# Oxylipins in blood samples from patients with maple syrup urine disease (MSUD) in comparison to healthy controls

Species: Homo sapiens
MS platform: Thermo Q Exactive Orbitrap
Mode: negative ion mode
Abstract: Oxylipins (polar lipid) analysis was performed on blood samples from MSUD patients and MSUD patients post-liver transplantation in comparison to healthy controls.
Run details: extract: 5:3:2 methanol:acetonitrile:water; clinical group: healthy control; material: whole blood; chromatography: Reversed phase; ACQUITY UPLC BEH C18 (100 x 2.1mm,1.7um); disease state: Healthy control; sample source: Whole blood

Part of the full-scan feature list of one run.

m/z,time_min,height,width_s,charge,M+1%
158.974,4.60,2.4e6,24,-,-
544.268,4.60,1.4e6,2,1,27
153.039,4.60,5.4e5,191,-,-
319.195,4.62,6.0e5,3,1,19
632.318,4.62,2.4e6,3,1,33
564.331,4.63,3.9e7,3,1,30
526.315,4.63,2.8e6,3,1,28
504.309,4.63,1.5e6,2,1,27
554.302,4.63,1.4e6,3,1,31
353.200,4.63,8.8e5,3,1,18
347.259,4.64,7.0e5,3,1,26
311.202,4.65,1.5e6,3,1,23
500.278,4.66,4.2e7,2,1,28
568.266,4.66,2.9e6,3,1,29
526.294,4.66,1.0e6,2,1,33
323.259,4.66,6.4e5,5,-,-
544.268,4.69,4.5e6,2,1,28
472.365,4.69,1.6e6,3,1,28
283.264,4.69,1.0e6,3,1,20
590.347,4.69,8.2e5,3,1,31
476.278,4.70,1.5e7,2,1,26
619.289,4.70,2.0e6,3,1,31
438.263,4.70,9.9e5,3,1,22
380.257,4.73,1.2e7,3,1,20
448.245,4.73,1.2e6,3,1,20
116.927,4.73,3.0e6,5,-,-
526.294,4.74,5.4e6,3,1,29
608.319,4.77,2.4e6,4,1,31
480.310,4.77,1.4e6,3,1,29
540.331,4.78,3.8e7,3,1,28
530.302,4.78,1.5e6,3,1,28
299.259,4.78,1.3e6,3,1,21
590.347,4.80,3.6e6,3,1,32
608.357,4.82,7.3e5,3,1,31
199.170,4.83,4.2e6,3,1,13
116.927,4.83,2.9e6,3,-,-
450.263,4.83,1.5e6,3,1,24
112.984,4.83,1.2e6,10,-,-
299.259,4.85,1.2e6,3,1,20
520.266,4.85,8.4e5,2,1,26
116.927,4.86,2.8e6,4,-,-
325.184,4.87,1.4e7,6,1,20
452.278,4.87,1.4e7,3,1,24
566.346,4.87,3.6e6,2,1,30
502.294,4.87,1.6e6,3,1,26
530.302,4.88,2.8e6,4,1,25
526.294,4.88,8.3e5,3,1,25
255.233,4.88,7.9e5,4,-,-
540.331,4.89,9.4e7,4,1,28
480.309,4.89,3.8e6,4,1,28
293.179,4.89,2.1e6,4,1,16
608.318,4.92,2.3e6,3,1,30
325.275,4.92,7.4e5,2,1,20
638.368,4.93,5.5e5,7,1,33
478.294,4.96,6.6e6,3,1,25
528.310,4.96,1.5e6,3,1,33
116.927,4.97,2.8e6,6,-,-
452.278,4.98,6.4e7,3,1,23
520.266,4.98,2.0e6,4,1,23
255.233,4.98,8.1e5,3,1,16
550.315,4.98,7.4e5,6,1,35
566.346,4.98,2.0e7,3,1,31
506.325,4.98,7.0e5,3,1,25
556.318,4.98,6.6e5,3,1,29
634.334,5.00,7.7e5,4,1,31
522.284,5.00,9.3e5,3,-,-
496.268,5.02,3.4e6,3,1,26
664.420,5.02,2.1e6,3,1,37
174.955,5.03,6.2e5,23,-,-
571.289,5.03,3.7e6,3,1,29
528.310,5.05,9.7e6,3,1,30
478.294,5.06,4.2e7,3,1,26
116.927,5.06,3.1e6,8,-,-
546.282,5.07,1.9e6,3,1,27
524.336,5.09,2.9e6,3,1,27
554.346,5.09,1.6e6,4,1,27
578.347,5.09,9.5e5,5,1,30
680.415,5.09,8.5e5,4,1,36
592.362,5.10,5.6e5,3,1,32
681.297,5.11,9.7e6,3,1,39
622.373,5.11,5.8e5,3,1,33
522.284,5.12,5.3e6,4,1,27
112.984,5.13,1.0e6,14,-,-
337.206,5.13,5.6e5,3,1,16
526.352,5.14,6.1e6,3,1,28
597.305,5.14,7.2e5,3,1,29
358.242,5.15,2.4e6,3,1,21
339.200,5.16,8.2e6,6,1,20
116.927,5.16,2.6e6,14,-,-
271.228,5.16,1.1e6,3,1,16
112.984,5.16,8.7e5,18,-,-
554.347,5.17,2.7e6,3,1,30
480.273,5.17,6.1e5,3,1,25
409.236,5.19,5.9e5,3,1,21
694.431,5.19,2.3e6,4,1,36
494.289,5.19,7.4e5,3,1,28
436.283,5.20,2.8e7,3,1,24
522.284,5.20,4.7e6,3,1,26
504.271,5.20,1.3e6,3,1,25
552.367,5.21,2.6e6,3,1,29
347.226,5.22,1.7e6,4,1,22
438.299,5.24,5.3e6,3,1,24
301.217,5.24,2.5e6,3,1,21
466.294,5.26,1.1e6,3,1,22
417.211,5.26,6.9e5,8,1,26
506.288,5.26,5.9e5,4,1,25
462.299,5.28,6.2e6,3,1,25
409.236,5.28,4.0e6,3,1,21
606.378,5.29,8.7e5,5,1,32
464.315,5.31,1.4e6,3,1,24
562.352,5.31,6.6e5,5,1,30
568.362,5.32,1.1e7,3,1,31
636.350,5.32,5.6e5,3,1,29
277.217,5.36,1.6e6,6,1,19
478.294,5.38,8.6e5,4,1,26
435.252,5.38,8.2e5,4,1,23
271.228,5.38,3.1e6,3,1,17
450.299,5.38,5.7e5,3,1,22
790.524,5.39,5.7e5,4,1,46
116.927,5.40,2.6e6,6,-,-
764.509,5.40,8.1e5,5,1,45
694.358,5.40,7.9e5,3,1,35
480.310,5.42,4.1e6,3,1,26
227.201,5.42,3.9e6,3,1,15
594.342,5.42,5.6e5,3,1,28
269.212,5.42,2.1e6,4,1,18
568.362,5.43,4.3e7,3,1,30
508.340,5.43,1.4e6,3,1,32
558.333,5.43,1.2e6,4,1,32
636.350,5.43,1.0e6,4,1,31
524.299,5.48,1.6e7,3,1,27
327.233,5.48,4.6e6,3,1,23
450.299,5.48,8.7e5,3,1,27
638.331,5.49,3.3e6,3,1,32
297.244,5.49,8.9e5,3,1,20
624.316,5.50,7.9e5,3,1,33
578.347,5.50,6.4e5,8,1,29
253.217,5.51,2.4e6,3,1,17
692.451,5.51,5.5e5,3,1,38
480.310,5.52,2.6e7,3,1,26
599.320,5.52,1.3e6,3,1,30
295.228,5.52,9.4e5,3,1,19
548.297,5.52,7.3e5,3,1,26
116.927,5.53,2.6e6,7,-,-
666.363,5.54,1.2e6,4,1,36
506.325,5.56,5.9e5,3,1,28
411.275,5.57,5.8e5,2,1,13
524.299,5.58,1.0e8,3,1,27
303.233,5.58,3.9e7,3,1,22
537.416,5.58,1.3e6,3,1,35
437.267,5.58,1.0e6,3,1,26
608.321,5.58,9.7e5,4,1,31
640.347,5.58,9.2e5,4,1,32
546.281,5.58,6.2e5,3,1,27
395.257,5.58,6.1e5,3,1,24
622.336,5.59,6.1e6,4,1,34
682.394,5.60,9.5e5,4,1,39
116.927,5.60,2.1e6,6,-,-
539.432,5.60,6.3e5,2,1,36
599.320,5.62,9.0e6,3,1,30
786.493,5.62,1.1e6,4,1,45
697.357,5.62,8.1e5,4,1,31
479.284,5.62,7.0e5,2,1,29
636.352,5.62,7.0e5,3,1,40
606.378,5.62,5.9e5,4,1,33
279.233,5.63,2.0e7,3,1,19
329.249,5.63,2.3e6,3,1,24
387.276,5.63,9.0e5,3,1,22
467.374,5.63,7.4e5,5,1,33
554.383,5.65,8.6e5,3,1,30
445.332,5.65,5.5e5,7,1,30
650.368,5.67,3.2e6,3,1,34
241.217,5.67,1.6e6,3,1,16
464.315,5.69,6.7e6,2,1,26
386.274,5.69,1.9e6,3,-,-
466.331,5.70,5.5e5,2,1,27
305.249,5.73,7.7e5,3,1,21
593.479,5.74,6.6e5,5,1,41
255.233,5.77,7.7e6,3,1,17
331.264,5.77,8.4e5,2,1,25
363.275,5.77,5.5e5,3,1,20
281.248,5.79,2.3e6,3,1,20
595.495,5.79,5.8e5,4,1,41
283.264,5.88,3.6e6,3,1,19
671.466,6.26,6.2e5,3,1,41
